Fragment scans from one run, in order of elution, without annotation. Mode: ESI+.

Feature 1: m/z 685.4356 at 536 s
strong (>30%): 184.0736 685.4339
medium (5-30%): 498.2725 552.3318 553.3444
weak (<5%): 123.0458 124.0845 125.0053 165.0517 179.1461 264.2602 295.1469 299.1223 426.8202 427.8240 430.7822 434.2887 450.4162 569.4547 581.5123 609.3996 625.3678

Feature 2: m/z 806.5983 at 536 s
strong (>30%): 184.0728
medium (5-30%): 146.9821 185.0760 207.9958 337.2722 361.2714 389.3000 605.5486 627.5328 751.5216
weak (<5%): 263.2404 362.2796 619.5275 621.4843 749.5120 752.5336

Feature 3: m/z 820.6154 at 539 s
strong (>30%): 184.0736
medium (5-30%): 146.9816 185.0732 186.0745 761.5432 763.5546 818.5960 820.6199
weak (<5%): 204.0851 633.5012 762.5618 764.5604

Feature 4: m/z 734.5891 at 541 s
strong (>30%): 184.0730
medium (5-30%): 185.0752 339.2875 340.2896 591.5665 592.5662 734.5901
weak (<5%): 111.1174 313.2763 342.3006 589.5490 732.5549

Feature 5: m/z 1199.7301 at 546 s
strong (>30%): 366.1386
medium (5-30%): 146.9801 168.0655 204.0884 367.1406 368.1428 510.4884 605.5571 751.5399 768.5786 772.6323 796.6226 810.6036
weak (<5%): 138.0564 439.2475 492.5484 606.5502 705.5529 787.6452 812.5348 827.6968 832.6816

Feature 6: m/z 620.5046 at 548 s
strong (>30%): 104.1053 305.1140 539.9983 620.5005
medium (5-30%): 111.0609 124.9971 138.0517 169.0851 173.1162 184.0856 203.0945 204.0847 266.9154 275.2755 295.1090 350.4086 364.2560 413.9723 414.9617 558.0060

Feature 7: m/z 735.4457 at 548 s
strong (>30%): 184.0740 735.4443
medium (5-30%): 185.0767 339.2868 591.5601 592.5640
weak (<5%): 379.2120 381.2960 591.6006

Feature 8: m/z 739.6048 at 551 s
strong (>30%): 184.0730 381.2959 683.5076
medium (5-30%): 146.9801 185.0753 291.1184 378.2773 382.2981 383.3018 385.2296 537.5228 538.5195 558.4851 559.4993 597.4902 599.5466 603.5303 678.4854 682.4886 684.4986 736.5753 737.4803

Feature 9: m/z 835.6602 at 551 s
strong (>30%): 184.0737 652.6007
medium (5-30%): 95.0900 146.9886 173.1310 207.9949 361.2725 474.3764 577.5229 649.5106 650.5789 651.5389 653.5491 654.5679 655.5648 709.5140 774.5791 776.5978 777.4644 777.5892 778.5670 833.6083

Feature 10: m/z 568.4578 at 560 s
strong (>30%): 282.2806 311.2975 368.3538
medium (5-30%): 98.9836 102.0914 176.9955 177.1162 195.0045 227.0886 267.1830 281.3044 283.2830 310.3050 312.3025 312.3587 328.3300 368.2954 369.3527 395.3732 527.3436 528.3549 568.4559

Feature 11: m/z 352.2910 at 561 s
strong (>30%): 184.0724 264.2672
medium (5-30%): 124.9988 256.2640 265.2735
weak (<5%): 98.9851 151.1438 185.0968 186.0779

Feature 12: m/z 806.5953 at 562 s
strong (>30%): 184.0735
medium (5-30%): 146.9797 337.2760 361.2753 363.2821 605.5552 621.4844 627.5260 745.4724 751.5197 802.6600 804.5463
weak (<5%): 362.2735 389.3089 603.5322 619.5236 620.5298 622.5008 665.5771 667.6064 746.4730 803.6672

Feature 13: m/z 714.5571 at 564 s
strong (>30%): 184.0736
medium (5-30%): 185.0747 337.2715 339.2914 575.5374 577.5132 666.4802 667.4956 703.5734 704.5719
weak (<5%): 99.0195 184.1320 378.2734

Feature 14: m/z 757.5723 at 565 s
strong (>30%): 184.0734
medium (5-30%): 185.0754 337.2712 339.2853 362.2740 363.2879 420.3200 613.5541 614.5563 615.5663 617.5796 725.5479 754.5644 755.5704
weak (<5%): 289.2541 340.2945 361.2768 364.2979 392.2907 416.2947 418.3086 618.5977

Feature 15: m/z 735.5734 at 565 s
strong (>30%): 184.0732
medium (5-30%): 340.2893 341.2938 591.5674 592.5750 725.5502 726.5724 732.5862 733.5953 735.5798
weak (<5%): 185.0744 313.2824 367.3170 542.4788 551.5128 552.4933 590.5620 593.5751 666.5222 703.5801 703.6123 732.5472

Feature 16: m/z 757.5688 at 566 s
strong (>30%): 184.0736
medium (5-30%): 185.0772 337.2717 339.2883 340.2907 363.2908 392.2881 613.5541 614.5627 615.5662 616.5663 617.5776 757.5577
weak (<5%): 361.2792 362.2785 365.3087 391.3144 394.2993 418.3004 703.5683 725.5634 754.5759

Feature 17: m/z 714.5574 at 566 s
strong (>30%): 184.0736
medium (5-30%): 185.0778 337.2677 339.2893 378.2784 460.2824 577.5148 666.4885 667.4855 703.5728 704.5710
weak (<5%): 155.0094 179.1080 184.1213 337.3010 338.2712 379.2806 521.3764 575.5605 576.5296 665.4719 705.5668

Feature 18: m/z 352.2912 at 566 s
strong (>30%): 184.0737 264.2675
medium (5-30%): 124.9992 185.0767 265.2776
weak (<5%): 82.0653 86.0971 121.1033 125.0183 142.1669 180.1785 234.1281 256.2656

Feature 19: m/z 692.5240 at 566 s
strong (>30%): 184.0725
medium (5-30%): 105.0708 124.9998 179.1425 234.1365 300.2845 343.2509 447.2994 550.5160 692.5255
weak (<5%): 184.0462 321.2369 339.2997 451.0171 509.4069 533.3475 534.5261 551.4951 552.5292

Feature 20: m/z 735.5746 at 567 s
strong (>30%): 184.0729 591.5693
medium (5-30%): 185.0776 339.2838 340.2953 589.5477 590.5630 592.5690 725.5652 732.5974
weak (<5%): 113.1299 116.1390 130.0616 149.1488 272.2535 314.2744 341.2974 349.2411 473.7675 523.2594 703.5651

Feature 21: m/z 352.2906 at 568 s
strong (>30%): 184.0725 264.2679
medium (5-30%): 125.0032 185.0776 265.2730 266.2779
weak (<5%): 86.0935 102.0921 121.0568 126.0001 237.1083 277.0638 325.0723

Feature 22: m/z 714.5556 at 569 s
strong (>30%): 184.0717
medium (5-30%): 337.2808 338.2759 339.2833 340.3001 378.2682 542.4881 573.5264 574.5330 575.5353 577.5209 577.5698 666.4833 667.4883 703.5786 704.5698 714.5493
weak (<5%): 124.9991 241.1888 292.3005 576.5570 712.4930

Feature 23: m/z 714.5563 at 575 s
strong (>30%): 184.0732
medium (5-30%): 337.2711 339.2898 378.2766 575.5374 577.5200 578.5412 666.4764 703.5676 704.5657
weak (<5%): 120.0894 257.1267 297.1228 307.2808 379.2721 396.2131 460.2876 576.5097 577.6074 577.7036 601.5027 705.5787

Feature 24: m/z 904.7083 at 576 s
strong (>30%): 184.0733
medium (5-30%): 133.1036 146.9834 198.1262 263.2450 625.5240 627.5309 842.6074 844.6217 845.6414 901.6814 902.6937 904.7167
weak (<5%): 184.1380 185.0819 365.2953 367.2606 603.4543 628.5415 717.6256 718.6248 843.5917

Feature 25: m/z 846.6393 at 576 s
strong (>30%): 184.0730
medium (5-30%): 185.0771 787.5705 789.5714 790.5804 791.5850 844.6149 846.6321
weak (<5%): 86.0982 186.0792 641.5806 785.5316 786.5436 788.5546

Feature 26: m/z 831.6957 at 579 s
strong (>30%): 184.0733
medium (5-30%): 185.0750 236.2365 264.2670 492.4729 828.6936
weak (<5%): 186.0777 361.2715 474.4643 493.4814 776.5923 816.5748

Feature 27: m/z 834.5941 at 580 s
strong (>30%): 184.0740 236.2384 264.2691 492.4776 493.4788
medium (5-30%): 237.2348 265.2708 282.2760 361.2715 462.4647 474.4671 494.4944 816.5822 817.5843
weak (<5%): 254.2451 475.4713 476.4782 650.5769 654.5338 774.5901 777.5870 818.6007

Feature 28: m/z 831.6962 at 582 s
strong (>30%): 184.0733 236.2368 492.4770
medium (5-30%): 185.0752 264.2682 462.4640 474.4670 493.4799 816.5822 828.6808 829.6881
weak (<5%): 224.2355 237.2433 282.2842 510.4911 776.6013 831.7057

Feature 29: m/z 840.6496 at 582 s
strong (>30%): 184.0732
medium (5-30%): 185.0750 186.0746 265.2700 494.4832 655.5618 656.5797 778.6051 840.6612
weak (<5%): 97.0660 146.9828 305.9813 493.4858 605.5557 654.6033 662.6101 777.6038 779.5886 818.6036 836.6491 837.6765 838.6315

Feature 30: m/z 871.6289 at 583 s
strong (>30%): 184.0730
medium (5-30%): 86.0960 94.0759 219.1427 390.2309 403.3409 405.1878 444.1158 607.2250 669.6246 682.5788 685.5623 693.6095 725.4936 725.5513 809.5611 810.5887 811.5689 812.5717 813.5661 815.5913 817.6054

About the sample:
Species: Homo sapiens
Acquired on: maXis
Study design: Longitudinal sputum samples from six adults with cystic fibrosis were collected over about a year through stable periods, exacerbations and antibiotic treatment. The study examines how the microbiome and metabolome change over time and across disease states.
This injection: clinical group: cystic fibrosis; material: sputum; method: Bruker maXis Impact II, C18 reversed-phase LC-MS/MS; extract: ethyl acetate and methanol
Dataset: Longitudinal CF Sputum Samples
Keywords: Cystic Fibrosis
Repository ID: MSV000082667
